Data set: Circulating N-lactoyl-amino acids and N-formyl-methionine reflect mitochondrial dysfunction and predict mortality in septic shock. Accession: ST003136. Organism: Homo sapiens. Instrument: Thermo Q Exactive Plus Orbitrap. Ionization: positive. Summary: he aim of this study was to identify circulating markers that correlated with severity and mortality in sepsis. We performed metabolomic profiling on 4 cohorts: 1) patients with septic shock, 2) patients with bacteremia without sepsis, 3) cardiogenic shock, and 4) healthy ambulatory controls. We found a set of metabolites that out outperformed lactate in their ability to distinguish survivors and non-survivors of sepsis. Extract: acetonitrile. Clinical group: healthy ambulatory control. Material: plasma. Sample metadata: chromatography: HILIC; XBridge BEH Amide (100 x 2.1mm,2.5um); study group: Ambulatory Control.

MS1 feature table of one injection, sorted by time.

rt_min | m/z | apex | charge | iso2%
1.41 | 149.095 | 8.8e5 | - | -
1.41 | 151.110 | 5.1e5 | - | -
1.41 | 97.040 | 2.2e5 | - | -
1.41 | 101.071 | 1.9e5 | - | -
1.45 | 118.065 | 1.4e5 | - | -
1.47 | 447.189 | 7.7e5 | - | -
1.47 | 172.133 | 6.6e5 | - | -
1.47 | 581.239 | 5.0e5 | - | -
1.47 | 504.238 | 4.0e5 | - | -
1.47 | 130.086 | 2.9e5 | - | -
1.47 | 100.112 | 2.0e5 | - | -
1.47 | 612.519 | 1.8e5 | - | -
1.47 | 110.060 | 1.7e5 | - | -
1.47 | 98.984 | 1.4e5 | - | -
1.47 | 93.021 | 1.3e5 | - | -
1.47 | 183.101 | 1.1e5 | - | -
1.47 | 86.096 | 9.5e4 | - | -
1.49 | 198.128 | 4.5e5 | - | -
1.49 | 816.589 | 3.2e5 | - | -
1.49 | 856.583 | 3.1e5 | - | -
1.49 | 595.492 | 2.9e5 | 1 | -
1.49 | 868.652 | 2.8e5 | - | -
1.49 | 828.549 | 2.6e5 | - | -
1.49 | 131.106 | 2.4e5 | - | -
1.49 | 858.597 | 2.4e5 | - | -
1.49 | 846.636 | 2.3e5 | - | -
1.49 | 764.557 | 2.0e5 | - | -
1.49 | 85.173 | 1.9e5 | - | -
1.49 | 122.096 | 1.6e5 | - | -
1.49 | 444.169 | 1.6e5 | - | -
1.49 | 89.615 | 1.2e5 | - | -
1.49 | 183.149 | 1.0e5 | - | -
1.49 | 116.107 | 1.0e5 | - | -
1.50 | 822.634 | 7.4e5 | 1 | -
1.50 | 820.582 | 5.3e5 | 1 | -
1.50 | 125.000 | 5.0e5 | - | -
1.50 | 840.620 | 3.6e5 | 1 | -
1.50 | 325.248 | 3.5e5 | - | -
1.50 | 88.288 | 3.5e5 | - | -
1.50 | 822.598 | 3.5e5 | 1 | -
1.50 | 92.843 | 2.7e5 | - | -
1.50 | 363.216 | 2.5e5 | - | -
1.50 | 776.558 | 2.0e5 | - | -
1.50 | 92.955 | 1.6e5 | - | -
1.50 | 781.591 | 1.4e5 | - | -
1.50 | 778.574 | 1.2e5 | - | -
1.52 | 86.726 | 6.9e5 | - | -
1.52 | 778.536 | 5.9e5 | 1 | -
1.52 | 752.558 | 5.7e5 | 1 | 22
1.52 | 750.543 | 5.6e5 | 1 | -
1.52 | 792.552 | 4.8e5 | 1 | -
1.52 | 848.651 | 3.2e5 | - | -
1.52 | 748.525 | 3.2e5 | 1 | -
1.52 | 195.639 | 2.3e5 | - | -
1.52 | 876.682 | 1.9e5 | - | -
1.52 | 88.507 | 1.2e5 | - | -
1.52 | 790.538 | 1.0e5 | - | -
1.54 | 724.526 | 6.4e5 | 1 | -
1.54 | 98.984 | 5.0e5 | - | -
1.54 | 84.059 | 4.0e5 | - | -
1.54 | 130.065 | 3.5e5 | - | -
1.54 | 196.096 | 1.3e5 | - | -
1.56 | 211.144 | 8.7e5 | - | -
1.56 | 764.522 | 5.8e5 | 1 | -
1.56 | 431.315 | 5.1e5 | - | -
1.56 | 766.537 | 4.8e5 | 1 | -
1.56 | 137.071 | 4.8e5 | - | -
1.56 | 90.289 | 4.0e5 | - | -
1.56 | 184.067 | 2.5e5 | - | -
1.56 | 185.076 | 2.2e5 | - | -
1.56 | 90.400 | 2.1e5 | - | -
1.56 | 87.621 | 1.7e5 | - | -
1.56 | 728.521 | 1.6e5 | - | -
1.56 | 71.072 | 8.3e4 | - | -
1.58 | 175.086 | 8.8e5 | - | -
1.58 | 125.000 | 7.9e5 | - | -
1.58 | 770.566 | 6.4e5 | 1 | -
1.58 | 742.537 | 3.9e5 | 1 | -
1.58 | 189.639 | 3.1e5 | - | -
1.58 | 718.573 | 3.1e5 | 1 | -
1.58 | 81.393 | 2.9e5 | - | -
1.58 | 84.730 | 2.7e5 | - | -
1.58 | 704.523 | 2.7e5 | - | -
1.58 | 203.081 | 2.3e5 | - | -
1.58 | 610.431 | 2.1e5 | - | -
1.58 | 720.588 | 2.0e5 | 1 | -
1.58 | 850.667 | 2.0e5 | - | -
1.58 | 191.081 | 1.8e5 | - | -
1.58 | 158.060 | 1.6e5 | - | -
1.58 | 90.091 | 1.3e5 | - | -
1.58 | 85.841 | 1.2e5 | - | -
1.58 | 189.890 | 1.2e5 | - | -
1.58 | 878.697 | 1.1e5 | - | -
1.60 | 365.127 | 9.0e5 | - | -
1.60 | 706.537 | 9.0e5 | 1 | -
1.60 | 716.522 | 5.0e5 | 1 | -
1.60 | 197.128 | 4.4e5 | - | -
1.60 | 313.237 | 3.7e5 | - | -
1.60 | 196.084 | 3.7e5 | - | -
1.60 | 86.096 | 3.5e5 | - | -
1.60 | 311.221 | 3.1e5 | - | -
1.60 | 211.082 | 2.2e5 | - | -
1.60 | 143.106 | 1.8e5 | - | -
1.60 | 253.143 | 1.8e5 | - | -
1.60 | 157.076 | 1.7e5 | - | -
1.60 | 720.551 | 1.6e5 | - | -
1.60 | 153.127 | 1.6e5 | - | -
1.60 | 87.622 | 1.6e5 | - | -
1.60 | 138.066 | 1.6e5 | - | -
1.60 | 593.475 | 1.5e5 | - | -
1.60 | 596.414 | 1.4e5 | - | -
1.60 | 152.070 | 1.4e5 | - | -
1.60 | 168.102 | 8.8e4 | - | -
1.60 | 170.117 | 8.6e4 | - | -
1.60 | 182.081 | 7.6e4 | - | -
1.62 | 757.620 | 8.6e5 | - | -
1.62 | 904.589 | 8.2e5 | 1 | -
1.62 | 132.048 | 7.2e5 | - | -
1.62 | 398.326 | 6.8e5 | - | -
1.62 | 627.534 | 5.7e5 | 1 | -
1.62 | 673.527 | 5.7e5 | - | -
1.62 | 816.619 | 5.3e5 | 1 | -
1.62 | 422.326 | 5.2e5 | - | -
1.62 | 809.649 | 5.1e5 | - | -
1.62 | 464.386 | 4.9e5 | - | -
1.62 | 77.949 | 4.9e5 | - | -
1.62 | 256.299 | 4.0e5 | - | -
1.62 | 78.285 | 4.0e5 | - | -
1.62 | 774.563 | 3.9e5 | 1 | -
1.62 | 776.579 | 3.7e5 | - | -
1.62 | 450.357 | 3.3e5 | - | -
1.62 | 358.277 | 2.8e5 | - | -
1.62 | 799.668 | 2.6e5 | 1 | -
1.62 | 887.562 | 2.5e5 | - | -
1.62 | 594.484 | 2.1e5 | - | -
1.62 | 842.635 | 1.9e5 | - | -
1.62 | 78.061 | 1.8e5 | - | -
1.62 | 105.037 | 1.8e5 | - | -
1.62 | 199.107 | 1.8e5 | - | -
1.62 | 755.606 | 1.4e5 | - | -
1.62 | 356.262 | 1.4e5 | - | -
1.62 | 300.289 | 1.3e5 | - | -
1.62 | 167.106 | 1.3e5 | - | -
1.62 | 116.107 | 8.0e4 | - | -
1.62 | 221.153 | 7.4e4 | - | -
1.64 | 813.679 | 8.8e5 | 1 | -
1.64 | 372.310 | 8.4e5 | - | -
1.64 | 408.310 | 5.5e5 | 1 | -
1.64 | 394.295 | 5.0e5 | - | -
1.64 | 152.128 | 5.0e5 | - | -
1.64 | 158.117 | 3.7e5 | - | -
1.64 | 506.360 | 3.4e5 | - | -
1.64 | 396.310 | 3.1e5 | - | -
1.64 | 818.636 | 2.7e5 | 1 | -
1.64 | 717.588 | 2.6e5 | - | -
1.64 | 552.403 | 2.5e5 | - | -
1.64 | 592.469 | 2.3e5 | - | -
1.64 | 221.092 | 2.2e5 | - | -
1.64 | 844.652 | 2.1e5 | - | -
1.64 | 125.071 | 1.8e5 | - | -
1.64 | 494.360 | 1.3e5 | - | -
1.64 | 332.261 | 1.2e5 | - | -
1.66 | 299.138 | 8.8e5 | 1 | -
1.66 | 572.370 | 7.6e5 | - | -
1.66 | 550.386 | 6.3e5 | 1 | -
1.66 | 117.091 | 4.9e5 | - | -
1.66 | 336.063 | 3.8e5 | - | -
1.66 | 466.328 | 3.2e5 | - | -
1.66 | 330.246 | 2.4e5 | - | -
1.66 | 338.060 | 1.4e5 | - | -
1.66 | 300.134 | 8.8e4 | - | -
1.68 | 548.369 | 6.6e5 | 1 | -
1.68 | 582.423 | 5.2e5 | 1 | -
1.68 | 566.321 | 4.3e5 | - | -
1.68 | 602.392 | 2.6e5 | - | -
1.68 | 536.370 | 2.2e5 | - | -
1.68 | 358.294 | 1.9e5 | - | -
1.68 | 562.327 | 1.6e5 | - | -
1.68 | 131.090 | 1.6e5 | - | -
1.70 | 98.984 | 7.9e5 | - | -
1.70 | 510.392 | 7.8e5 | 1 | -
1.70 | 580.408 | 4.9e5 | 1 | -
1.70 | 356.279 | 3.3e5 | - | -
1.70 | 205.086 | 8.6e4 | - | -
1.70 | 71.072 | 7.7e4 | - | -
1.72 | 578.391 | 6.5e5 | 1 | -
1.72 | 528.309 | 5.7e5 | 1 | -
1.72 | 438.297 | 4.7e5 | - | -
1.72 | 478.328 | 4.5e5 | - | -
1.72 | 124.083 | 4.1e5 | - | -
1.72 | 366.263 | 2.9e5 | - | -
1.72 | 495.979 | 1.9e5 | - | -
1.72 | 130.082 | 1.8e5 | - | -
1.72 | 271.242 | 1.4e5 | - | -
1.72 | 124.333 | 1.3e5 | - | -
1.72 | 140.010 | 1.3e5 | - | -
1.72 | 166.062 | 8.2e4 | - | -
1.72 | 124.996 | 7.4e4 | - | -
1.72 | 118.068 | 5.7e4 | - | -
1.74 | 508.339 | 7.8e5 | 1 | -
